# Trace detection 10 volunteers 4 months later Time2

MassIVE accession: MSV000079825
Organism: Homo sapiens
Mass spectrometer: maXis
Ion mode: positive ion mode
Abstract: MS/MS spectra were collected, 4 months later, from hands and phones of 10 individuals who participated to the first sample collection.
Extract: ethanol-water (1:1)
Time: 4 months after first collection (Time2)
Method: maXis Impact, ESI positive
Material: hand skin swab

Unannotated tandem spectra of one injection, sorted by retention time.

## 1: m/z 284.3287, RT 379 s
76.0727:44 95.0870:18 97.1003:16 107.0858:18 109.1012:17 129.8685:18 131.0278:18 133.0930:24 135.1130:16 137.1275:22 155.1443:21 165.1262:20 167.1399:25 182.1815:20 183.1661:15 207.2004:20 211.2016:18 216.1238:19 221.1086:15 229.1952:18 233.1289:26 235.1357:21 242.1485:19 265.2162:17 268.2637:18 269.2537:42 282.8130:16 284.3310:999

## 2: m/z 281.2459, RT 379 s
97.1009:737 107.0853:494 111.1206:655 119.0846:542 121.0984:636 123.1137:288 125.1314:337 137.0943:228 137.9070:236 139.1146:251 149.1270:251 149.1401:221 153.1263:423 153.1623:292 161.1391:517 169.1141:314 179.1482:270 179.1987:232 180.1804:240 183.1418:221 197.1535:411 199.1638:240 205.0887:266 206.1617:225 240.1488:232 245.2254:569 263.2354:999 270.1525:225

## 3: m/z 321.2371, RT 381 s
91.0550:71 107.0878:45 119.0708:38 125.0957:71 125.1313:65 144.0863:41 148.1060:60 159.1155:52 167.1038:49 167.1732:35 185.1727:72 193.0739:49 193.0933:26 199.2001:48 227.1957:50 233.0618:36 245.2240:63 263.2360:38 269.9789:60 271.1541:58 273.1043:78 279.0533:58 289.1400:56 299.1956:54 303.2266:38 309.1188:53 319.2322:70 321.2374:999

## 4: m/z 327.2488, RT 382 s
115.0786:126 121.1036:137 136.1156:120 137.1322:131 181.0658:110 197.0517:102 198.1905:112 203.0871:97 211.2277:129 239.1384:93 240.1242:102 245.1460:149 257.1593:104 258.1368:95 263.2331:133 265.2195:102 275.1431:187 280.2575:95 285.0364:116 289.1674:104 293.1605:133 297.1169:124 298.1470:145 303.1576:104 304.1856:172 308.1681:100 325.2339:114 327.2467:999

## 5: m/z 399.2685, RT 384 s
95.0889:31 99.1170:32 137.1275:32 169.0443:45 183.1722:90 201.1845:111 202.1850:41 229.0779:30 252.1225:34 270.1526:36 273.1771:31 289.1844:33 296.2846:63 297.2954:34 298.1677:32 298.3052:32 306.1591:34 309.2795:84 310.3073:31 330.2463:31 335.3109:31 359.1650:34 377.1845:32 379.6933:30 383.2799:32 397.2432:46 397.7388:43 399.2723:999

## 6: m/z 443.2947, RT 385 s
113.1331:100 125.0979:114 147.0783:114 155.0991:109 163.1525:116 170.0105:100 177.1131:100 199.1269:140 201.1881:105 235.1965:109 242.1760:102 245.1447:118 250.1822:116 257.1301:104 283.2569:203 291.1331:138 318.2123:105 383.1820:142 385.1812:133 397.1579:114 397.2072:127 415.2025:100 420.2320:164 438.9315:142 441.2699:381 441.3158:165 441.7578:116 443.2973:999

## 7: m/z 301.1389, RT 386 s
76.0401:53 85.0993:45 90.0543:101 97.0591:42 99.0812:44 103.0466:60 121.1012:53 139.0591:34 170.1949:42 177.1502:37 181.1486:38 183.0366:43 191.1855:55 223.2026:54 238.9380:48 239.1319:61 240.2350:54 244.1171:53 247.2368:54 249.1477:53 256.1673:57 264.0859:33 264.2412:36 265.2594:49 283.2643:53 285.2310:38 299.3437:49 301.1395:999

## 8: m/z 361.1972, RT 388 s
91.0646:97 113.1312:122 185.0836:125 186.2171:132 195.1171:113 200.1032:94 234.2273:101 239.1200:132 259.1612:146 261.1739:101 281.2418:615 282.2488:280 290.1498:120 301.1363:111 317.1878:99 319.1932:120 320.2198:108 320.2336:144 321.6946:101 328.6877:153 329.6679:130 336.2242:170 341.2002:111 341.2850:113 345.1749:115 349.9724:106 359.3650:198 361.2001:999

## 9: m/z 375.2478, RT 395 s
89.0550:57 131.0073:54 151.1076:60 159.1106:61 170.9671:52 184.9671:52 210.0635:42 244.2124:49 245.1214:43 249.1022:80 285.1506:52 295.1749:53 295.2467:65 312.2974:51 319.1898:50 324.2983:51 327.1647:79 332.1912:62 332.7101:72 333.2403:50 335.1832:69 347.1965:51 355.2529:51 357.2739:43 366.2450:52 368.7058:62 373.3482:48 375.2497:999

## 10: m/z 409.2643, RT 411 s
85.0989:17 95.0811:11 99.1170:12 102.0676:16 133.0867:24 182.7892:12 190.1704:12 199.1251:14 209.0782:14 221.1471:14 223.1315:13 223.2058:12 239.1384:16 280.2318:13 293.0622:12 306.1624:12 312.1041:11 318.1913:13 318.7029:12 340.2714:11 367.1866:55 368.1895:27 369.2984:12 386.3497:12 406.3815:11 406.7606:23 407.2522:16 409.2681:999

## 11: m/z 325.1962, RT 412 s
109.0659:45 118.0848:49 125.0914:48 139.9973:38 156.0999:52 157.1161:30 170.8266:47 214.1621:50 235.1175:42 248.2504:39 250.0851:52 261.8915:21 263.0458:39 267.1937:42 269.1427:79 279.2365:34 285.2750:35 297.0792:34 300.8818:54 307.2609:45 308.3113:42 321.9586:17 323.1338:56 323.2553:53 323.2827:39 323.6858:52 325.1967:999

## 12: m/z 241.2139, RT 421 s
83.0847:477 93.0719:405 95.0892:379 97.0653:575 97.0992:823 101.0946:411 107.0849:353 109.1019:718 111.0811:490 114.1371:398 115.0789:437 121.1001:457 123.1134:418 125.0938:405 125.1318:437 127.1513:366 129.0920:385 135.1172:405 139.1079:359 149.1342:411 163.1404:353 167.1413:771 181.1588:411 183.2124:353 200.1740:392 201.1918:353 205.1922:490 223.2058:999

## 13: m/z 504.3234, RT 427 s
97.1003:27 163.0891:27 174.1014:25 192.9994:29 193.0961:25 193.1515:29 201.1149:25 209.1126:26 210.1183:37 213.1031:27 271.1969:27 273.1785:118 274.1818:86 275.1805:27 286.1666:29 289.1536:27 293.2290:64 356.2512:26 360.7430:35 367.2588:29 427.3383:27 435.1541:29 464.2719:26 493.8194:37 501.3470:61 501.3746:41 502.3483:68 504.3251:999

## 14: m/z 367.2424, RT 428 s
127.1118:243 147.1148:193 165.0215:198 171.9940:252 174.9982:288 201.1460:504 202.1438:527 215.1390:230 223.1310:261 232.0546:230 261.0421:306 263.0718:319 288.1362:256 304.1461:297 323.1705:202 324.3272:266 325.2346:202 326.1505:248 328.7687:302 339.1788:211 342.1753:220 344.1793:360 346.1740:288 362.2001:283 364.1610:202 365.1339:396 365.1720:207 365.2658:999

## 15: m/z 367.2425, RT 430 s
82.9448:108 126.9703:103 167.1013:113 174.0699:115 177.9539:103 181.0523:85 187.0598:97 189.0029:87 199.0009:95 201.1432:99 201.9937:103 222.0802:110 257.1272:118 276.9695:95 284.2102:104 287.1300:95 296.1741:111 297.2471:120 301.2166:99 315.2127:108 321.1594:94 324.3232:92 341.1633:85 344.1740:90 350.3519:90 365.1310:244 365.2660:345 367.2439:999

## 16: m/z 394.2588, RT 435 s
124.0830:35 131.0850:26 143.9649:26 145.1086:29 177.1110:30 189.1538:29 213.1559:33 267.1616:27 285.1713:30 303.1997:35 306.1768:31 308.2035:33 327.0392:26 331.1805:75 332.1809:38 352.3000:37 352.3859:26 353.2719:32 353.3392:35 355.2047:26 371.1985:35 376.2115:50 383.3284:29 389.4783:24 391.7401:27 392.2484:23 392.3705:24 394.2622:999

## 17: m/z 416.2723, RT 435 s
136.1227:79 141.1680:135 150.1308:83 173.1315:70 175.0195:75 178.1109:73 189.0115:91 257.1660:73 269.1137:102 270.1955:91 273.1741:100 284.2645:81 288.9242:67 291.2631:71 295.1788:73 310.2999:78 368.2327:84 369.1307:68 375.1661:75 376.1729:79 378.2215:70 389.2545:70 389.2977:89 394.2533:78 400.3385:71 414.3306:224 414.3662:92 416.2741:999

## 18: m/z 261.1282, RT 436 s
101.1345:56 203.1385:112 219.1483:101 221.1829:99 227.1633:141 241.1496:50 261.1304:999

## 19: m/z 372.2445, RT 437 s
86.1030:194 115.0743:120 121.0992:105 143.0706:166 144.9814:97 169.1245:120 171.1389:140 189.0878:161 215.0631:125 217.0875:112 221.2300:99 249.0005:97 267.1678:120 268.2717:148 273.1376:153 291.2797:125 294.2798:99 305.1639:99 311.1977:181 331.2163:102 333.1642:102 333.2477:143 337.3091:122 352.2173:105 355.2755:153 370.2533:125 370.2926:135 372.2467:999

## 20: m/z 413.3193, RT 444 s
85.0626:39 85.0993:43 105.0707:45 127.0600:39 133.0998:36 141.0541:50 144.0099:46 144.9261:41 150.0280:53 159.1079:55 161.0241:47 283.1709:36 303.1953:53 307.1623:36 311.1551:39 313.2227:39 345.2177:36 353.3054:54 355.3312:38 371.2281:40 372.7519:46 379.3143:37 388.1547:36 393.7860:46 397.2929:41 411.2142:95 411.3050:40 413.3243:999

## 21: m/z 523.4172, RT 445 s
81.0687:94 89.0593:518 117.0893:151 123.0783:94 125.1301:91 133.0851:636 134.0828:161 144.0721:107 149.0960:91 175.0964:94 177.1134:138 178.1122:117 183.0556:91 197.2255:138 221.1415:199 265.1670:164 276.1521:94 286.2798:115 327.2025:409 329.3017:112 329.6930:92 347.3115:99 457.3085:101 479.3940:112 489.8513:112 520.8300:121 521.3395:176 523.4167:999

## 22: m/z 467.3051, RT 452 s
107.9648:37 134.9805:42 143.0781:33 146.0958:36 153.0765:40 183.1746:35 191.1803:37 197.1360:40 202.1697:32 239.0959:33 255.1277:35 265.9564:40 276.1495:42 307.2437:37 405.7849:42 429.1316:32 431.3071:47 437.2712:44 451.3580:33 457.2841:32 462.9534:31 465.2729:33 465.3142:76 465.3340:59 467.3080:999

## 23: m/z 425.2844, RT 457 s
106.0770:55 169.0934:39 193.0547:43 203.0219:35 211.1322:32 227.0670:35 231.1639:41 263.1653:54 281.1720:38 287.1909:38 313.2724:44 315.1174:40 336.3466:41 338.2107:38 384.1933:49 386.2871:33 387.1755:30 390.2715:35 394.7744:37 401.2463:39 405.3510:41 409.2108:32 409.3275:31 420.2633:30 423.2795:188 423.7547:39 425.2858:999

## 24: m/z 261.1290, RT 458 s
83.0827:80 85.0994:106 93.9010:53 179.1773:101 183.1607:77 189.7698:101 215.1447:55 219.1685:12 245.2242:63 259.2090:65 261.1319:999

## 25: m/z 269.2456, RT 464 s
98.1011:444 121.1035:500 125.0966:666 135.1189:611 137.1344:472 153.1222:481 155.0126:361 171.1440:259 177.1610:407 179.1799:379 181.1595:490 185.1534:278 194.8674:55 199.1761:500 210.1904:231 213.1845:296 215.1388:333 233.2329:518 233.7948:148 234.2240:389 251.1972:407 251.2305:999 252.2487:379 264.9601:370 269.2428:870

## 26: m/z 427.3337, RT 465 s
100.0424:36 133.1021:37 161.1252:36 175.1428:35 179.1932:51 199.0766:44 199.1497:30 239.1782:30 253.1946:29 270.2308:34 275.9039:36 283.2480:31 299.2910:38 301.2338:37 302.2155:38 323.1737:31 326.3334:35 339.2470:31 359.3004:31 368.3082:30 375.1575:38 385.1572:36 385.2470:29 411.3777:42 411.4520:29 412.3689:49 425.2899:128 427.3378:999

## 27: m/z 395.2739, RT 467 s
141.0943:64 171.9964:47 175.1507:56 195.0979:45 197.2047:65 198.1860:58 227.1837:57 228.2619:45 237.2153:43 261.2603:42 295.1985:48 307.2879:68 320.2607:44 325.2176:52 325.2771:42 332.1836:54 337.2191:56 350.3322:55 352.2878:48 353.8546:58 354.2741:44 356.1909:71 377.3424:61 393.2088:92 393.2491:85 393.3006:98 393.7505:62 395.2769:999

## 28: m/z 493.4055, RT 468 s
76.8772:108 85.0993:109 89.0582:547 98.1050:94 113.1319:202 125.0943:97 133.0856:480 134.0843:97 139.1507:111 177.1120:305 178.1078:135 195.1229:186 196.1167:84 221.1396:124 254.1359:103 255.2635:88 265.1657:92 283.1758:424 284.1796:92 299.2917:286 307.1519:94 343.3232:194 359.2210:97 423.2506:89 430.7972:86 491.3268:113 491.3704:86 493.4079:999

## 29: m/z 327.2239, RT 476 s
99.1170:124 110.1076:110 111.1186:81 116.0778:103 122.1087:77 123.1048:100 125.0958:79 127.1543:77 149.1299:100 153.1253:76 164.1563:88 178.1635:115 195.1732:89 210.1962:74 210.2193:106 221.2329:88 222.2286:94 247.2445:77 265.2194:69 265.2509:134 266.2534:94 273.2460:110 282.2792:84 284.2682:84 307.1661:86 310.2959:110 325.2692:77 327.2274:999

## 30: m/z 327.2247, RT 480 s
97.0612:139 97.1024:217 135.1260:150 137.1183:153 139.1135:130 142.1280:173 149.1278:130 168.1452:144 193.0882:118 197.1498:130 202.8208:107 209.1907:182 228.2294:101 233.0958:98 245.2370:139 247.2545:115 248.2475:150 263.2431:107 266.2709:162 268.2850:113 281.2525:144 284.3033:110 285.3019:188 299.2549:179 325.2053:133 325.2653:144 325.3246:150 327.2280:999

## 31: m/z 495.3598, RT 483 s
133.0840:47 183.0977:36 199.0966:37 199.8922:37 209.1129:34 217.1053:44 227.1662:30 239.1232:60 295.1957:31 311.2997:46 322.2090:36 323.1879:29 355.2585:48 379.2594:60 379.3640:30 379.8448:42 381.2740:100 395.3049:31 435.3458:30 437.2971:35 439.3401:43 451.3222:47 455.2938:60 465.2809:40 492.6665:36 493.3334:62 493.3403:59 495.3643:999

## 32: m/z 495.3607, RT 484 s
90.9734:50 136.1295:39 177.1054:41 183.0998:64 189.1289:46 197.0741:39 218.1503:44 225.1786:37 311.2573:55 321.2163:41 323.1791:60 323.2276:38 340.2708:41 354.1322:41 379.2591:41 381.2805:106 382.2728:41 385.2238:37 401.7807:44 423.2891:68 449.3085:51 465.3491:40 471.2625:38 478.4225:39 492.9930:38 493.3319:89 493.8093:44 495.3629:999

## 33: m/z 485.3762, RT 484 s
97.0925:76 189.1097:61 217.1021:61 221.0287:46 226.9560:42 231.1034:71 239.1537:47 293.6928:48 307.1627:62 319.0832:46 327.1539:47 334.1384:47 351.2841:44 356.1725:53 390.3069:41 401.2623:42 402.2955:42 406.3173:84 412.3208:59 425.3747:54 469.3504:57 482.3570:46 482.3750:42 482.8118:53 483.2893:91 483.3713:224 483.4117:71 485.3788:999

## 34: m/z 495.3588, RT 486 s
89.0587:256 97.0984:337 109.1012:267 151.0807:261 153.1204:261 193.1072:273 193.1570:331 217.1519:302 239.1259:296 280.2667:308 295.2330:273 379.2658:424 381.2754:999 390.2714:314 396.3022:349 447.2773:261 455.3512:302 470.2648:395 475.3366:285 480.4382:372 481.2954:296 484.8604:291 492.3371:366 493.3038:395 493.3490:656 493.3609:320 493.3731:569 493.8017:407

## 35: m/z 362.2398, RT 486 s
82.0266:179 90.9753:76 125.1336:70 127.1498:25 133.0884:69 149.0215:207 158.9600:53 199.1750:66 226.9509:90 226.9747:62 247.1227:62 265.1416:76 283.0171:35 304.2986:53 315.2234:66 320.0045:19 322.2443:69 342.3076:64 346.2663:65 360.2367:72 360.3538:15 362.2413:999

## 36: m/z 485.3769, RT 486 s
81.0311:68 115.1063:76 115.1234:82 129.9842:83 150.1330:73 189.1343:68 216.9291:73 288.9169:62 311.2958:76 313.2900:80 318.2127:85 319.1756:64 331.2776:90 342.3039:83 359.2590:89 375.2425:95 377.2113:79 407.3448:71 411.2948:62 422.3711:80 443.3672:77 455.3357:82 482.3727:73 483.2996:113 483.3586:205 483.3978:89 483.5510:111 485.3732:999

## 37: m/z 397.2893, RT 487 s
90.9734:87 105.0728:109 116.0627:89 121.0926:91 132.9874:89 137.1297:77 139.0522:91 145.0963:89 175.1534:153 203.1437:92 216.1763:69 232.2120:108 269.1360:69 283.2448:103 296.2974:79 297.3020:71 327.2286:84 328.2324:168 329.2377:72 350.3377:67 353.2973:71 357.2248:77 364.2670:72 378.3484:77 379.3207:66 395.2158:126 395.3658:172 397.2927:999

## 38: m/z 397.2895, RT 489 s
131.9589:127 145.0988:232 167.0499:158 175.1587:222 179.0654:151 214.1649:123 215.1840:162 245.1462:169 260.9261:165 263.2330:193 269.2438:120 294.7203:130 296.2906:120 296.3146:113 302.2088:130 315.2185:151 327.2273:176 329.2486:208 330.2461:222 340.1789:113 351.3325:148 380.3099:176 380.3914:116 395.2015:144 395.3021:232 395.3400:165 395.3648:141 397.2940:999

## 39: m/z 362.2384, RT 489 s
99.1203:76 149.0260:81 158.9597:78 167.0422:103 211.1032:74 215.1855:133 226.9506:319 247.1321:84 257.1304:52 266.1439:70 267.2587:61 271.2560:63 289.0826:55 290.1631:81 315.2340:95 321.2340:81 360.2443:61 360.3500:68 362.2409:999

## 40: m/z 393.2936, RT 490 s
150.0379:697 232.0604:710 249.1825:526 281.1738:802 297.2472:395 299.1925:605 315.2305:999 326.3228:671 327.0494:618 328.2346:342 337.0952:289 346.7776:118 350.3372:684 351.2802:473 352.2745:697 353.2899:539 364.0013:421 391.2865:841 391.3298:579

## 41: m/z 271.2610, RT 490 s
95.0792:165 97.1062:174 99.1170:190 125.1270:224 161.1354:245 185.1457:237 211.2085:229 233.2200:140 235.2425:157 271.2615:999

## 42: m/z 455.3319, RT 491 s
96.0852:52 109.1012:45 151.1443:44 158.9651:39 182.8888:46 197.1328:66 201.1151:44 206.1361:61 226.2161:42 239.1783:53 255.2097:45 273.1737:42 293.2803:53 338.2180:43 345.2080:43 366.4317:50 368.2436:48 381.2810:40 385.2348:43 387.2421:53 396.3445:42 413.2635:78 422.2895:59 453.2488:42 453.3183:174 453.3475:108 453.8041:59 455.3338:999

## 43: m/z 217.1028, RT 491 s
90.9745:215 192.9497:163 217.1040:999

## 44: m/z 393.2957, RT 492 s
90.9734:355 158.9651:394 183.1095:335 223.1256:39 229.1862:250 236.9980:289 255.1143:335 261.0355:269 266.9595:237 281.1620:315 327.2272:414 337.3036:210 351.2505:269 379.3442:223 391.3188:217 393.2925:999

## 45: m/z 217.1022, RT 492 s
77.0501:50 80.9433:69 176.9491:182 193.9433:162 217.1033:999

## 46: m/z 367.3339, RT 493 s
83.0917:253 107.0837:253 109.0984:435 119.0817:191 123.1225:210 145.0988:191 152.1516:215 159.1156:263 171.1128:253 178.1664:210 187.1496:225 199.1427:306 201.1573:272 207.2203:191 213.1671:272 219.0447:368 228.1843:239 247.2384:249 249.2233:205 256.2153:244 284.2975:382 298.2568:210 300.2916:225 321.1341:210 324.3233:263 365.1369:416 365.2667:196 367.3329:999

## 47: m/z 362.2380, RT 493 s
90.9769:129 138.9935:155 140.8817:77 149.0211:94 151.0782:74 156.9539:77 158.9632:319 207.0084:94 212.7517:81 225.0918:61 226.9468:365 227.9524:155 228.0426:90 247.0288:96 275.7122:90 305.1984:92 306.2145:107 319.2679:85 358.1545:72 362.2398:999

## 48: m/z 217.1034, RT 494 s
80.9452:67 82.9432:141 106.9089:13 109.9699:112 217.1039:999

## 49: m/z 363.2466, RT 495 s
90.9764:165 115.0702:115 139.0018:148 149.0234:263 151.0884:56 158.9676:143 202.8238:151 217.7540:179 226.9499:532 236.7810:28 248.9067:87 251.1211:347 252.2651:126 305.1679:92 317.6740:59 345.3233:179 359.1542:76 361.2749:154 361.3035:123 361.3336:115 363.2480:999

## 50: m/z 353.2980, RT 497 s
106.0749:535 114.0816:418 150.1282:333 201.1292:411 214.8763:542 216.9220:325 226.9465:395 227.9556:302 271.1971:418 275.2269:294 285.0768:364 307.2639:302 313.3007:287 313.3253:124 320.2599:434 331.3029:999 351.2095:325 351.2603:333 351.2878:287 351.3446:426 351.3923:318

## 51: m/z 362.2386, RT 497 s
90.9742:212 149.0256:40 149.1276:27 158.9610:154 161.0976:50 226.9492:141 251.1193:89 261.1031:59 267.2816:47 296.0031:51 305.2091:77 321.3269:21 332.0353:30 360.3241:74 360.3578:40 362.2416:999
